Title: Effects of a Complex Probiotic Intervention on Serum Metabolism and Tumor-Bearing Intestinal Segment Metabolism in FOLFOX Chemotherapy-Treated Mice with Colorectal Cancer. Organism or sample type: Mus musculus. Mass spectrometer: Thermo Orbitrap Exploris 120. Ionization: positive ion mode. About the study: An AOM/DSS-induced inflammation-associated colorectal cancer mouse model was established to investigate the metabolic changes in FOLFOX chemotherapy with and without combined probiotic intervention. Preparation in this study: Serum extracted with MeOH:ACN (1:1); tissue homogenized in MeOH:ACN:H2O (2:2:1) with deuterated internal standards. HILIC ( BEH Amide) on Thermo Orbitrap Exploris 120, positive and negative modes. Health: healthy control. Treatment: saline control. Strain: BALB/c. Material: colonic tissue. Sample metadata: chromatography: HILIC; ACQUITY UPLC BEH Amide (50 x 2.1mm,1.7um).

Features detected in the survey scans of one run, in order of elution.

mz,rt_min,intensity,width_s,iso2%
949.619,1.95,2.3e6,3,-
170.117,1.95,1.1e6,5,-
267.133,1.95,1.0e6,3,-
285.082,1.95,1.0e6,3,-
188.128,1.95,1.0e6,6,-
492.307,1.95,8.0e5,5,-
485.235,1.95,6.4e5,3,-
977.694,1.96,3.8e6,3,-
528.342,1.96,1.6e6,3,-
544.315,1.96,1.2e6,3,-
377.145,1.96,1.1e6,3,-
622.445,1.96,1.1e6,3,-
138.055,1.96,5.6e5,4,-
516.341,1.96,5.0e5,3,-
706.587,1.96,4.6e5,5,-
532.317,1.96,3.3e5,3,-
476.274,1.97,3.2e6,3,-
919.611,1.97,3.0e6,3,-
947.687,1.97,2.9e6,2,-
907.576,1.97,2.6e6,3,-
490.291,1.97,2.1e6,3,-
492.344,1.97,1.5e6,3,-
560.336,1.97,1.5e6,3,-
512.372,1.97,1.1e6,3,-
737.581,1.97,9.7e5,3,-
540.413,1.97,8.5e5,3,-
120.591,1.97,8.3e5,3,-
624.460,1.97,6.7e5,3,-
313.274,1.97,5.9e5,3,-
611.265,1.97,4.2e5,4,-
732.554,1.97,3.6e5,6,-
526.430,1.97,3.0e5,5,-
120.842,1.97,2.6e5,3,-
814.687,1.97,2.5e5,6,-
502.326,1.98,3.8e6,3,-
488.311,1.98,3.1e6,3,-
518.300,1.98,2.6e6,3,-
492.249,1.98,1.8e6,3,-
124.039,1.98,1.5e6,3,-
931.652,1.98,1.3e6,3,-
917.597,1.98,1.0e6,3,-
720.357,1.98,8.2e5,3,-
580.434,1.98,4.0e5,4,-
756.390,1.98,3.4e5,3,-
490.327,1.99,2.6e6,4,-
412.305,1.99,2.5e6,3,-
506.301,1.99,1.8e6,3,-
402.321,1.99,1.8e6,3,-
538.386,1.99,1.4e6,3,-
108.055,1.99,1.3e6,4,-
288.217,1.99,8.5e5,3,-
474.259,1.99,6.3e5,3,-
786.600,1.99,5.7e5,7,-
327.140,1.99,5.2e5,11,-
759.637,1.99,3.9e5,5,-
736.575,1.99,3.6e5,5,-
746.606,1.99,2.7e5,9,-
158.012,1.99,2.7e5,7,-
452.312,2.00,3.3e6,3,-
708.394,2.00,3.0e6,3,-
575.124,2.00,2.8e6,11,-
905.637,2.00,1.1e6,3,-
554.417,2.00,1.0e6,3,-
120.102,2.00,8.2e5,17,-
380.131,2.00,8.2e5,7,-
174.098,2.00,5.0e5,4,-
357.117,2.00,4.3e5,3,-
486.294,2.00,3.8e5,4,-
358.259,2.00,2.8e5,3,-
813.546,2.00,2.6e5,7,-
319.161,2.00,2.5e5,3,-
210.110,2.00,2.2e5,7,-
492.285,2.01,3.8e6,3,-
478.269,2.01,2.5e6,3,-
426.261,2.01,9.9e5,3,-
552.402,2.01,8.5e5,3,-
422.303,2.01,7.6e5,3,-
512.335,2.01,6.9e5,3,-
730.376,2.01,6.8e5,3,-
332.096,2.01,6.7e5,11,-
404.142,2.01,5.6e5,13,-
289.150,2.01,4.6e5,3,-
137.040,2.01,4.0e5,3,-
460.280,2.01,3.8e5,4,-
762.595,2.01,3.7e5,10,-
171.055,2.01,3.2e5,15,-
212.054,2.01,2.9e5,3,-
357.188,2.01,2.4e5,8,-
426.298,2.03,3.3e6,3,-
198.062,2.03,9.6e5,4,-
127.098,2.03,8.5e5,5,-
196.080,2.03,7.1e5,4,-
314.145,2.03,6.7e5,7,-
118.032,2.03,6.7e5,15,-
402.205,2.03,4.5e5,4,-
725.558,2.03,3.1e5,5,-
538.350,2.03,2.9e5,3,-
294.090,2.03,2.8e5,9,-
650.395,2.03,2.7e5,7,-
341.143,2.03,2.6e5,3,-
661.306,2.03,2.5e5,4,-
199.999,2.03,2.4e5,5,-
384.274,2.04,3.5e6,3,-
332.218,2.04,2.4e6,5,-
181.028,2.04,1.8e6,6,-
526.387,2.04,1.6e6,3,-
374.229,2.04,1.3e6,3,-
186.112,2.04,1.1e6,4,-
286.201,2.04,8.9e5,5,-
412.184,2.04,7.9e5,3,-
128.143,2.04,6.9e5,18,-
396.210,2.04,5.9e5,3,-
199.001,2.04,3.7e5,7,-
354.200,2.04,3.3e5,3,-
370.173,2.04,3.0e5,5,-
416.301,2.04,2.9e5,7,-
176.128,2.04,2.9e5,3,-
382.147,2.04,2.9e5,6,-
172.083,2.04,2.6e5,4,-
412.282,2.05,1.9e6,3,-
124.024,2.05,4.3e5,5,-
392.022,2.05,3.9e5,10,-
258.108,2.05,3.6e5,3,-
302.207,2.05,3.5e5,4,-
512.371,2.06,1.6e6,3,-
374.290,2.06,6.6e5,3,-
562.349,2.06,5.9e5,3,-
376.047,2.06,2.3e5,9,-
166.086,2.07,9.5e5,5,-
88.050,2.07,3.7e5,23,-
280.069,2.07,3.1e5,7,-
510.321,2.07,2.8e5,3,-
385.343,2.07,2.4e5,3,-
108.055,2.08,2.4e6,15,-
288.192,2.08,2.3e6,3,-
677.376,2.08,2.1e6,4,9
344.243,2.08,2.0e6,3,-
274.201,2.08,1.7e6,4,-
696.479,2.08,7.4e5,2,-
273.048,2.08,6.7e5,4,-
70.029,2.08,5.2e5,17,-
120.055,2.08,5.0e5,20,-
316.042,2.08,4.8e5,11,-
113.071,2.08,4.6e5,20,-
310.174,2.08,4.3e5,3,-
75.100,2.08,4.3e5,30,-
326.148,2.08,4.3e5,3,-
257.074,2.08,4.0e5,3,-
88.087,2.08,3.5e5,7,-
123.055,2.08,3.0e5,24,-
372.008,2.08,2.5e5,9,-
356.034,2.08,2.2e5,9,-
393.225,2.09,3.2e6,7,-
160.133,2.09,2.4e6,4,-
817.582,2.09,2.4e6,3,17
699.358,2.09,2.0e6,4,-
839.564,2.09,2.0e6,3,17
855.538,2.09,1.7e6,3,-
349.096,2.09,1.7e6,4,-
689.438,2.09,1.7e6,3,-
373.274,2.09,1.5e6,4,-
355.263,2.09,1.5e6,4,-
335.222,2.09,1.5e6,7,-
409.199,2.09,1.4e6,4,-
454.353,2.09,1.1e6,4,-
715.331,2.09,1.1e6,4,19
317.211,2.09,9.2e5,7,-
174.038,2.09,7.5e5,4,-
190.012,2.09,7.0e5,4,-
560.344,2.09,6.3e5,2,-
801.513,2.09,5.5e5,3,-
316.309,2.09,5.0e5,2,-
582.326,2.09,4.5e5,3,-
549.230,2.09,4.3e5,3,-
447.250,2.09,4.1e5,4,-
508.341,2.09,3.8e5,3,-
110.071,2.09,3.1e5,33,-
146.092,2.09,2.9e5,8,-
345.177,2.09,2.9e5,7,-
467.349,2.09,2.5e5,4,-
548.202,2.09,2.3e5,4,-
293.059,2.10,3.6e6,3,-
358.259,2.10,3.4e6,3,-
331.015,2.10,1.0e6,3,-
783.573,2.10,7.8e5,4,-
315.041,2.10,7.8e5,3,-
811.604,2.10,5.4e5,5,-
534.317,2.10,5.0e5,3,-
341.243,2.10,4.9e5,4,-
370.259,2.10,4.6e5,4,-
532.229,2.10,4.4e5,5,-
759.573,2.10,4.2e5,5,-
808.585,2.10,4.1e5,5,-
516.255,2.10,3.9e5,5,-
298.114,2.10,3.8e5,3,-
299.200,2.10,3.0e5,5,-
87.055,2.10,2.9e5,20,-
295.075,2.10,2.8e5,6,-
166.072,2.10,2.6e5,4,-
544.348,2.10,2.2e5,3,-
554.382,2.10,2.2e5,5,-
342.238,2.11,1.1e6,9,-
261.127,2.11,5.1e5,3,-
116.070,2.11,4.2e5,35,-
806.569,2.11,3.9e5,4,-
162.066,2.11,3.0e5,19,-
74.060,2.11,2.9e5,22,-
498.319,2.13,1.6e6,3,-
332.164,2.13,6.6e5,10,-
107.049,2.13,5.4e5,21,-
306.147,2.13,3.9e5,3,-
216.113,2.13,3.9e5,4,-
97.040,2.13,3.5e5,18,-
268.104,2.13,3.3e5,18,-
126.102,2.13,2.9e5,30,-
224.095,2.13,2.7e5,3,-
194.154,2.14,1.2e6,3,-
113.046,2.14,3.9e5,21,-
291.097,2.15,3.5e6,5,-
379.295,2.15,2.0e6,3,-
200.128,2.15,1.1e6,12,-
163.050,2.15,1.1e6,28,-
230.138,2.15,1.0e6,13,-
274.274,2.15,8.9e5,14,-
165.066,2.15,8.0e5,28,-
456.332,2.15,7.4e5,4,-
191.048,2.15,6.6e5,3,-
340.137,2.15,6.2e5,3,-
148.039,2.15,4.5e5,19,-
275.124,2.15,4.4e5,3,-
346.259,2.15,4.2e5,3,-
129.066,2.15,3.7e5,22,-
88.076,2.15,3.1e5,14,-
611.427,2.15,2.7e5,3,-
158.154,2.15,2.7e5,21,-
471.220,2.15,2.3e5,3,-
233.149,2.16,2.6e6,4,-
114.066,2.16,1.9e6,35,-
272.185,2.16,7.2e5,5,-
152.070,2.16,7.0e5,5,-
316.212,2.16,5.6e5,3,-
470.288,2.16,5.4e5,3,-
345.144,2.16,4.3e5,3,-
302.171,2.16,3.0e5,3,-
155.129,2.17,2.6e6,20,-
237.123,2.17,8.0e5,4,-
360.228,2.17,3.9e5,3,-
125.071,2.17,2.2e5,21,-
253.118,2.18,1.9e6,3,-
526.387,2.18,8.1e5,3,-
330.227,2.18,6.2e5,3,-
329.182,2.18,4.8e5,10,-
196.144,2.18,4.7e5,10,-
534.155,2.18,4.0e5,4,-
181.133,2.18,3.2e5,24,-
164.082,2.18,2.3e5,30,-
512.173,2.19,3.0e6,5,5
509.160,2.19,1.2e6,3,-
277.154,2.19,1.0e6,5,-
150.077,2.19,8.0e5,4,-
171.149,2.19,7.8e5,37,-
543.350,2.19,7.1e5,3,-
357.152,2.19,5.2e5,5,-
367.026,2.19,4.7e5,4,-
351.052,2.19,4.0e5,5,-
101.107,2.19,3.3e5,16,-
318.202,2.19,3.3e5,4,-
400.269,2.19,2.7e5,3,-
326.083,2.19,2.7e5,4,-
356.243,2.19,2.6e5,5,-
525.134,2.19,2.6e5,3,-
245.090,2.19,2.5e5,3,-
348.066,2.19,2.4e5,3,-
83.060,2.20,2.4e6,31,6
202.097,2.20,1.5e6,3,-
185.071,2.20,9.8e5,3,-
144.065,2.20,7.4e5,6,-
582.413,2.20,7.3e5,3,-
512.371,2.20,4.9e5,3,-
141.138,2.20,4.6e5,22,-
263.139,2.22,3.0e6,4,-
190.144,2.22,1.3e6,3,-
144.138,2.22,8.3e5,17,-
180.102,2.22,7.5e5,9,-
97.076,2.22,6.3e5,33,-
510.356,2.22,4.2e5,3,-
113.107,2.22,2.3e5,10,-
88.087,2.23,1.8e6,3,-
498.356,2.23,1.8e6,3,-
556.397,2.23,9.9e5,3,-
179.118,2.23,2.2e5,33,-
102.066,2.24,2.3e6,10,-
248.103,2.24,8.1e5,3,-
346.259,2.24,7.0e5,3,-
344.243,2.24,6.1e5,3,-
176.139,2.24,4.6e5,22,-
221.095,2.24,4.2e5,4,-
328.212,2.24,3.8e5,3,-
111.091,2.24,2.4e5,22,-
102.091,2.25,2.5e6,13,-
141.113,2.25,6.7e5,14,-
190.086,2.25,6.1e5,2,-
207.113,2.25,5.8e5,3,-
424.306,2.25,5.6e5,4,-
230.175,2.25,5.4e5,3,-
99.055,2.25,5.4e5,30,-
428.301,2.25,4.6e5,3,-
149.071,2.25,3.0e5,26,-
197.128,2.25,2.8e5,22,-
100.112,2.25,2.2e5,19,-
127.098,2.26,3.5e6,3,-
129.102,2.26,9.4e5,4,-
139.915,2.26,2.4e5,14,-
258.170,2.27,1.6e6,5,-
140.118,2.27,8.1e5,16,-
154.061,2.27,5.2e5,4,-
114.102,2.27,3.3e5,3,-
251.106,2.28,2.5e6,5,4
84.081,2.28,1.3e6,22,-
204.086,2.28,1.3e6,7,-
318.227,2.28,1.2e6,3,-
118.122,2.28,5.2e5,3,-
107.967,2.28,4.8e5,15,-
112.062,2.28,4.1e5,25,-
170.129,2.28,3.7e5,5,-
186.076,2.28,3.5e5,8,-
123.941,2.28,3.2e5,14,-
292.157,2.28,2.7e5,3,-
87.092,2.28,2.6e5,13,-
137.059,2.28,2.5e5,20,-
126.066,2.30,9.7e5,4,-
70.065,2.30,9.0e5,4,-
112.087,2.30,6.8e5,3,-
222.097,2.30,5.6e5,7,-
74.071,2.30,5.4e5,4,-
445.183,2.30,3.7e5,3,-
182.027,2.31,1.8e6,3,-
260.053,2.31,1.7e6,7,8
280.154,2.31,1.4e6,3,-
574.314,2.31,7.2e5,4,-
196.097,2.31,6.1e5,3,-
103.061,2.31,3.2e5,17,-
307.062,2.31,2.5e5,7,-
323.040,2.31,2.3e5,10,-
570.282,2.32,3.2e6,3,-
332.243,2.32,1.7e6,3,-
176.082,2.32,1.5e6,9,-
328.223,2.32,5.3e5,6,-
572.298,2.32,4.9e5,4,-
168.025,2.32,4.8e5,14,-
592.265,2.32,4.3e5,3,-
104.992,2.32,3.8e5,17,-
334.179,2.32,3.4e5,3,-
304.087,2.32,3.4e5,6,-
211.039,2.32,2.8e5,4,-
139.098,2.32,2.7e5,5,-
233.149,2.33,3.5e6,4,-
546.282,2.33,2.7e6,3,-
253.118,2.33,1.7e6,4,-
159.055,2.33,1.6e6,7,-
229.154,2.33,1.6e6,7,-
608.392,2.33,5.2e5,3,-
568.265,2.33,3.9e5,3,-
608.238,2.33,3.4e5,3,-
399.260,2.33,3.1e5,4,-
320.065,2.33,2.9e5,6,-
298.097,2.34,1.9e6,25,-
662.330,2.34,5.5e5,3,-
311.119,2.34,4.9e5,3,-
482.288,2.34,4.9e5,3,-
185.092,2.34,4.3e5,4,-
364.129,2.34,4.1e5,3,-
594.376,2.34,3.9e5,3,-
606.377,2.34,3.5e5,3,-
216.077,2.34,3.5e5,5,-
562.254,2.34,3.5e5,3,-
604.360,2.34,2.8e5,3,-
345.027,2.34,2.8e5,7,-
289.137,2.34,2.6e5,3,-
313.107,2.34,2.6e5,22,-
162.112,2.34,2.4e5,7,-
176.128,2.34,2.4e5,8,-
329.055,2.34,2.3e5,7,-
638.330,2.35,2.5e6,3,21
621.303,2.35,2.4e6,3,-
580.361,2.35,2.1e6,3,-
184.073,2.35,2.0e6,7,-
146.117,2.35,1.8e6,4,-
217.166,2.35,1.5e6,4,-
361.273,2.35,1.4e6,3,-
643.286,2.35,1.2e6,3,-
224.113,2.35,1.2e6,5,-
238.093,2.35,1.1e6,4,-
603.293,2.35,9.0e5,3,-
259.069,2.35,8.2e5,7,-
659.259,2.35,8.1e5,3,-
326.146,2.35,7.6e5,3,-
623.318,2.35,5.9e5,3,-
401.287,2.35,5.6e5,3,-
645.302,2.35,5.0e5,3,-
